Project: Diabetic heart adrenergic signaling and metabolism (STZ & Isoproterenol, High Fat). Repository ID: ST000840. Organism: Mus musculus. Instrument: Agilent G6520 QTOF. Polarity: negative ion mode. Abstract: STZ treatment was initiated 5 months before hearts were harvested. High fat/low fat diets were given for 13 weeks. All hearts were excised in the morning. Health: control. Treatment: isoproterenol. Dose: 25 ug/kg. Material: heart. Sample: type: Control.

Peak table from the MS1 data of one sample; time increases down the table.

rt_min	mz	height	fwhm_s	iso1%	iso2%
3.50	925.463	1.2e3	40	78	-
3.50	477.275	9.4e2	7	-	-
3.50	679.520	8.8e2	14	-	-
3.51	409.290	3.9e3	11	25	-
3.51	838.504	3.0e3	35	-	-
3.51	828.510	3.0e3	41	-	-
3.51	222.085	2.2e3	53	-	-
3.51	923.458	1.5e3	27	-	-
3.53	987.562	1.4e3	28	-	-
3.53	771.462	8.9e2	20	-	-
3.55	218.023	1.4e3	24	-	-
3.55	381.262	1.1e3	12	-	-
3.55	315.120	8.7e2	11	-	-
3.56	114.022	3.5e3	32	-	-
3.56	383.278	2.2e3	11	-	-
3.56	341.144	1.3e3	5	-	-
3.56	309.137	9.0e2	12	-	-
3.58	743.487	3.9e3	16	-	-
3.58	209.072	3.4e3	11	-	-
3.58	986.559	2.3e3	22	-	-
3.58	590.418	2.0e3	21	40	-
3.58	242.065	1.9e3	19	-	-
3.58	360.202	1.1e3	13	-	-
3.58	475.259	9.8e2	17	-	-
3.58	103.032	9.0e2	36	-	-
3.60	924.460	2.2e3	49	-	-
3.60	260.056	9.3e2	50	-	-
3.61	343.246	2.8e3	14	30	-
3.61	385.289	1.1e3	8	-	-
3.61	800.496	8.5e2	23	-	-
3.63	922.456	2.7e3	48	-	-
3.63	786.478	8.5e2	5	-	-
3.65	827.479	9.3e2	15	-	-
3.66	474.339	1.0e3	15	-	-
3.66	837.515	8.4e2	6	-	-
3.66	147.107	8.1e2	12	-	-
3.68	409.217	2.9e3	14	32	-
3.68	249.170	1.4e3	13	-	-
3.68	959.607	1.3e3	34	77	-
3.68	411.304	8.0e2	17	-	-
3.70	602.420	3.6e3	18	44	-
3.70	733.367	1.8e3	15	-	-
3.70	560.410	1.6e3	16	42	-
3.70	735.386	1.1e3	16	-	-
3.70	219.030	9.8e2	9	-	-
3.70	163.065	8.3e2	8	-	-
3.71	191.168	3.5e3	13	18	-
3.71	175.138	2.0e3	13	-	-
3.71	677.429	1.7e3	8	46	-
3.71	311.145	1.4e3	15	-	-
3.71	153.080	1.1e3	15	-	-
3.71	161.123	8.9e2	14	-	-
3.71	539.266	8.4e2	19	-	-
3.71	410.128	8.0e2	7	-	-
3.73	385.175	4.2e3	9	-	-
3.73	229.182	2.6e3	16	-	-
3.73	135.108	2.2e3	13	-	-
3.73	219.125	1.6e3	16	-	-
3.73	349.198	1.6e3	13	-	-
3.73	121.094	1.2e3	13	-	-
3.73	401.148	1.0e3	9	-	-
3.73	170.069	9.5e2	25	-	-
3.75	844.495	1.9e3	32	-	-
3.75	177.153	1.5e3	19	-	-
3.75	734.370	9.6e2	10	-	-
3.75	407.242	8.3e2	7	-	-
3.76	367.209	4.2e3	17	31	-
3.76	387.183	2.7e3	7	-	-
3.76	411.218	2.0e3	15	-	-
3.76	193.111	1.7e3	12	-	-
3.76	679.445	1.6e3	9	-	-
3.76	761.544	1.6e3	19	-	-
3.76	177.151	1.2e3	8	-	-
3.76	1159.929	1.1e3	10	-	-
3.76	149.122	8.2e2	15	-	-
3.78	923.461	1.2e3	28	-	-
3.78	289.047	1.0e3	15	-	-
3.79	1132.752	3.9e3	16	66	-
3.79	511.301	2.3e3	14	-	-
3.79	788.501	1.3e3	40	-	-
3.79	914.545	1.0e3	23	-	-
3.79	423.227	1.0e3	11	-	-
3.79	389.202	1.0e3	10	-	-
3.79	221.142	8.3e2	10	-	-
3.81	826.490	2.1e3	20	-	-
3.81	231.198	1.6e3	12	-	-
3.81	351.214	9.0e2	15	-	-
3.83	319.246	3.5e3	12	-	-
3.83	893.529	1.1e3	65	-	-
3.83	739.503	9.9e2	34	-	-
3.84	485.287	3.0e3	10	-	-
3.84	1134.764	2.7e3	18	66	48
3.84	340.193	1.3e3	14	-	-
3.84	361.285	1.3e3	7	-	-
3.84	872.540	9.2e2	19	-	-
3.86	259.228	4.0e3	12	-	-
3.86	485.290	2.9e3	15	38	-
3.86	299.240	1.4e3	17	-	-
3.86	846.574	1.2e3	9	-	-
3.88	341.198	2.9e3	24	-	-
3.88	744.498	1.8e3	18	-	-
3.89	687.381	1.3e3	19	-	-
3.89	764.484	9.3e2	30	-	-
3.89	487.299	9.0e2	14	-	-
3.91	1138.797	1.5e3	16	-	-
3.91	318.992	1.0e3	18	-	-
3.93	481.260	2.6e3	14	32	-
3.93	489.319	2.0e3	14	-	-
3.93	827.493	1.3e3	41	-	-
3.94	291.218	2.2e3	12	-	-
3.94	289.203	2.1e3	10	-	-
3.94	182.064	8.5e2	31	-	-
3.96	289.051	1.7e3	15	-	-
3.96	824.527	1.3e3	14	-	-
3.96	1139.803	1.2e3	10	-	-
3.96	258.221	1.1e3	7	-	-
3.98	321.228	3.8e3	10	33	-
3.98	737.503	2.5e3	27	-	-
3.98	575.428	2.2e3	21	-	-
3.98	824.516	1.2e3	51	-	-
3.98	362.221	1.2e3	13	-	-
3.98	120.030	1.1e3	42	-	-
3.98	271.098	1.1e3	7	-	-
3.99	585.459	2.1e3	12	-	-
3.99	981.759	1.5e3	12	-	-
3.99	263.222	1.1e3	9	-	-
3.99	493.305	1.0e3	14	-	-
4.01	869.504	2.4e3	36	54	-
4.01	420.289	1.2e3	12	-	-
4.01	983.774	1.1e3	14	-	-
4.01	686.371	9.9e2	16	-	-
4.01	397.311	9.6e2	12	-	-
4.01	764.487	9.2e2	15	-	-
4.03	377.215	4.2e3	17	31	-
4.03	463.304	2.7e3	16	43	-
4.03	945.597	2.3e3	25	68	38
4.03	367.216	1.4e3	8	-	-
4.03	1059.745	1.3e3	17	-	-
4.03	848.529	1.3e3	20	-	-
4.03	738.505	1.2e3	28	-	-
4.03	829.511	1.0e3	12	-	-
4.04	581.429	4.3e3	12	47	-
4.04	583.445	4.2e3	12	39	-
4.04	804.521	4.1e3	26	54	30
4.04	161.035	3.0e3	39	-	-
4.04	418.274	2.9e3	13	-	-
4.04	616.438	2.3e3	30	45	-
4.04	834.485	2.0e3	46	56	-
4.04	379.222	1.9e3	18	-	-
4.04	261.208	1.8e3	14	-	-
4.04	813.512	1.7e3	36	-	-
4.04	762.505	1.3e3	13	-	-
4.04	763.515	1.1e3	34	-	-
4.04	800.510	1.0e3	26	-	-
4.04	1070.753	9.9e2	7	-	-
4.04	779.530	9.7e2	16	-	-
4.04	1072.752	9.2e2	14	-	-
4.04	422.211	8.7e2	31	-	-
4.06	685.367	1.9e3	17	-	-
4.06	657.548	1.8e3	45	-	-
4.06	1034.739	1.6e3	15	64	-
4.06	1066.798	1.5e3	14	74	74
4.06	736.486	1.2e3	17	-	-
4.06	491.291	1.1e3	12	-	-
4.06	700.502	1.1e3	19	-	-
4.06	823.551	9.5e2	9	-	-
4.08	795.487	2.7e3	29	-	-
4.08	317.201	2.6e3	15	-	-
4.08	101.017	2.4e3	43	-	-
4.08	780.523	2.1e3	25	55	-
4.08	826.508	2.1e3	20	-	-
4.08	457.261	1.7e3	12	-	-
4.08	796.501	1.4e3	9	-	-
4.08	559.445	1.2e3	7	-	-
4.08	1106.738	9.5e2	28	-	-
4.08	802.502	9.5e2	24	-	-
4.08	149.036	9.3e2	6	-	-
4.09	778.532	2.1e3	35	-	-
4.09	557.430	2.0e3	11	-	-
4.09	174.020	1.6e3	11	-	-
4.09	318.991	1.6e3	32	-	-
4.09	682.563	1.4e3	50	-	-
4.11	435.276	3.9e3	12	-	-
4.11	812.512	2.7e3	31	-	-
4.11	1058.739	1.6e3	17	-	-
4.11	1082.739	1.5e3	18	70	-
4.11	846.571	9.9e2	12	-	-
4.13	363.307	2.4e3	18	30	-
4.13	1036.754	2.0e3	15	61	-
4.13	237.208	1.4e3	4	-	-
4.13	394.275	1.1e3	11	-	-
4.14	351.307	2.2e3	5	-	-
4.14	796.494	1.6e3	16	-	-
4.14	897.596	1.4e3	32	78	-
4.14	851.528	1.4e3	58	-	-
4.14	1198.175	1.3e3	9	-	-
4.14	573.386	9.3e2	4	-	-
4.16	263.187	1.6e3	10	-	-
4.16	878.535	9.4e2	21	-	-
4.16	1175.175	9.1e2	10	-	-
4.16	465.279	8.1e2	10	-	-
4.18	467.297	2.6e3	11	40	-
4.18	239.115	2.3e3	14	-	-
4.18	852.518	2.2e3	38	62	-
4.18	433.260	1.9e3	10	-	-
4.18	810.478	1.5e3	97	-	-
4.18	347.240	8.6e2	12	-	-
4.19	85.023	3.1e3	66	-	-
4.19	661.366	1.5e3	11	52	-
4.19	874.504	1.3e3	9	-	-
4.19	298.133	1.2e3	10	-	-
4.19	121.022	9.5e2	8	-	-
4.19	107.028	8.7e2	22	-	-
4.21	271.101	4.3e3	11	-	-
4.21	174.015	2.7e3	6	-	-
4.21	1174.179	2.4e3	12	-	-
4.23	821.495	2.7e3	29	-	-
4.23	95.007	2.1e3	64	-	-
4.23	557.264	1.8e3	17	-	-
4.23	131.025	1.2e3	22	-	-
4.24	156.054	2.3e3	29	-	-
4.24	176.028	1.4e3	7	-	-
4.24	407.135	1.4e3	9	-	-
4.24	154.937	9.4e2	22	-	-
4.24	601.210	8.6e2	26	-	-
4.26	296.213	4.0e3	8	-	-
4.26	876.538	2.6e3	44	-	-
4.26	219.029	1.3e3	55	-	-
4.26	120.030	1.1e3	33	-	-
4.26	195.127	9.9e2	13	-	-
4.26	547.146	9.5e2	18	-	-
4.28	345.226	3.5e3	24	26	-
4.28	143.026	2.8e3	72	-	-
4.28	850.524	2.5e3	57	-	-
4.28	272.218	1.1e3	8	-	-
4.29	247.157	3.3e3	13	-	-
4.29	93.028	1.7e3	176	-	-
4.29	313.204	1.3e3	7	-	-
4.29	573.373	1.0e3	21	-	-
4.29	210.063	8.8e2	19	-	-
4.29	223.016	8.8e2	16	-	-
4.29	125.015	8.4e2	20	-	-
4.31	369.101	3.1e3	52	-	-
4.31	198.063	2.4e3	43	-	-
4.31	71.008	2.1e3	42	-	-
4.31	1037.036	1.8e3	47	-	-
4.31	877.539	1.4e3	31	-	-
4.31	443.112	1.3e3	70	-	-
4.31	609.348	1.2e3	24	-	-
4.31	359.102	1.0e3	25	-	-
4.31	535.282	1.0e3	16	-	-
4.33	255.120	3.3e3	18	-	-
4.33	218.022	2.3e3	50	-	-
4.34	166.019	4.1e3	40	-	-
4.34	556.253	2.5e3	17	-	-
4.34	531.249	1.4e3	16	-	-
4.34	176.033	1.4e3	21	-	-
4.34	1148.163	8.4e2	9	-	-
4.34	848.515	8.2e2	13	-	-
4.36	233.141	1.3e3	12	-	-
4.36	235.156	1.1e3	11	-	-
4.36	801.478	9.8e2	18	-	-
4.38	555.135	1.2e3	20	-	-
4.38	289.045	1.1e3	14	-	-
4.38	146.072	9.9e2	28	-	-
4.39	511.281	3.1e3	20	30	-
4.39	285.087	2.9e3	74	-	-
4.41	109.021	3.6e3	8	-	-
4.41	343.108	1.2e3	22	-	-
4.43	679.524	1.1e3	42	-	-
4.44	588.443	2.3e3	27	46	-
4.44	309.192	1.9e3	12	-	-
4.44	600.211	1.3e3	48	-	-
4.44	235.160	9.1e2	15	-	-
4.46	900.464	1.9e3	12	-	-
4.46	224.052	1.5e3	17	-	-
4.46	359.204	1.5e3	17	-	-
4.46	172.949	1.0e3	22	-	-
4.46	767.511	8.1e2	36	-	-
4.47	118.068	3.5e3	43	-	-
4.47	959.590	1.1e3	30	64	-
4.47	442.114	1.0e3	28	-	-
4.49	211.158	1.9e3	17	-	-
4.49	283.017	1.6e3	17	-	-
4.49	123.999	1.3e3	41	-	-
4.49	357.030	9.1e2	22	-	-
4.51	269.112	3.8e3	28	-	-
4.51	299.186	2.2e3	12	-	-
4.51	409.288	1.8e3	21	-	-
4.51	359.207	1.5e3	7	-	-
4.51	680.583	1.1e3	36	-	-
4.51	300.244	1.1e3	21	-	-
4.52	145.991	2.5e3	60	-	-
4.52	821.503	1.0e3	21	-	-
4.54	214.176	1.3e3	17	-	-
4.54	620.573	1.2e3	57	-	-
4.54	222.145	8.0e2	11	-	-
4.56	898.457	2.9e3	73	-	-
4.56	341.058	2.5e3	83	-	-
4.56	265.167	1.9e3	5	-	-
4.56	229.132	9.8e2	14	-	-
4.56	367.330	9.3e2	27	-	-
4.56	359.105	8.3e2	9	-	-
4.56	996.550	8.1e2	65	-	-
4.57	923.603	1.4e3	31	39	-
4.57	901.463	1.2e3	68	62	-
4.57	359.203	1.1e3	10	-	-
4.57	283.398	9.6e2	7	-	-
4.57	189.010	8.8e2	17	-	-
4.57	146.068	8.3e2	9	-	-
4.59	208.061	8.0e2	10	-	-
4.61	221.143	4.2e3	16	-	-
4.62	299.242	4.2e3	24	-	-
4.62	147.986	9.5e2	68	-	-
4.62	814.519	8.7e2	26	-	-
4.64	484.260	2.0e3	11	-	-
4.66	899.461	1.5e3	73	-	-
4.66	959.937	1.2e3	52	-	-
4.67	452.119	1.0e3	64	-	-
4.67	383.275	8.9e2	21	-	-
4.69	309.184	1.2e3	7	-	-
4.69	407.273	1.2e3	9	33	-
4.69	743.498	1.1e3	13	-	-
4.71	190.006	3.7e3	96	-	-
4.71	761.539	1.1e3	8	-	-
4.72	241.080	1.7e3	14	-	-
4.76	257.226	9.3e2	4	-	-
4.77	153.012	2.1e3	8	-	-
4.79	940.564	9.8e2	12	58	-
4.81	147.035	2.6e3	28	-	-
4.82	165.064	3.3e3	28	-	-
4.82	306.237	1.1e3	30	-	-
4.82	720.445	8.6e2	10	48	-
4.84	212.056	1.8e3	56	-	-
4.86	195.127	2.1e3	20	-	-
4.86	994.550	1.9e3	63	82	-
4.87	269.120	1.6e3	18	-	-
4.87	485.304	1.1e3	11	42	-
4.89	465.144	1.1e3	10	-	-
4.89	1089.639	1.1e3	61	-	-
4.89	283.399	1.0e3	7	-	-
4.89	278.208	1.0e3	9	-	-
4.89	937.969	8.0e2	31	-	-
4.91	269.229	2.2e3	13	-	-
4.91	365.214	1.4e3	7	-	-
4.91	761.546	1.2e3	12	-	-
4.91	682.560	9.0e2	17	-	-
4.91	172.948	8.0e2	13	-	-
4.92	168.997	3.2e3	39	-	-
4.92	269.116	1.5e3	12	-	-
4.92	768.511	9.0e2	17	-	-
4.92	193.114	8.3e2	5	-	-
4.94	294.165	3.2e3	20	-	-
4.94	185.143	3.1e3	18	-	-
4.94	834.499	1.1e3	36	-	-
4.94	1069.579	1.0e3	44	-	-
4.94	357.029	8.3e2	9	-	-
4.96	900.459	2.3e3	67	-	-
4.96	237.136	2.3e3	16	-	-
4.96	220.133	1.5e3	19	-	-
4.96	257.222	9.9e2	22	-	-
4.96	322.045	9.0e2	31	-	-
4.96	789.507	8.1e2	16	-	-
4.97	271.213	3.7e3	24	17	-
4.97	236.092	1.9e3	18	-	-
4.99	229.071	8.7e2	25	-	-
4.99	204.974	8.1e2	21	-	-
5.01	98.000	2.0e3	38	-	-
5.01	285.191	9.3e2	6	-	-
5.01	150.031	8.7e2	38	-	-
5.01	1104.622	8.5e2	58	-	-
5.02	170.001	1.4e3	75	-	-
5.02	126.012	1.2e3	42	-	-
5.02	457.151	9.4e2	31	-	-
5.04	311.207	2.9e3	25	26	-
5.04	282.069	1.8e3	29	-	-
5.04	300.074	9.0e2	37	-	-
5.04	775.504	8.0e2	15	-	-
5.06	769.476	2.8e3	35	47	-
5.06	213.952	1.4e3	14	-	-
5.06	794.524	1.1e3	39	-	-
5.06	285.255	9.8e2	7	-	-
5.07	269.218	1.7e3	6	-	-
5.07	214.053	1.1e3	33	-	-
5.09	264.044	1.9e3	30	-	-
5.09	848.543	8.1e2	17	-	-
5.10	241.198	1.4e3	29	-	-
5.10	1033.603	1.3e3	39	67	35
5.10	267.215	8.7e2	13	-	-
5.12	993.547	3.2e3	67	-	-
5.12	241.078	1.8e3	69	-	-
5.12	501.277	1.2e3	19	-	-
5.12	127.005	1.0e3	36	-	-
5.14	836.512	4.3e3	81	-	-
5.14	474.172	1.3e3	54	-	-
5.15	436.146	2.7e3	61	-	-
5.17	1088.638	1.6e3	64	-	-
5.17	778.532	1.4e3	46	-	-
5.17	1070.579	1.1e3	9	-	-
5.19	785.481	1.2e3	34	-	-
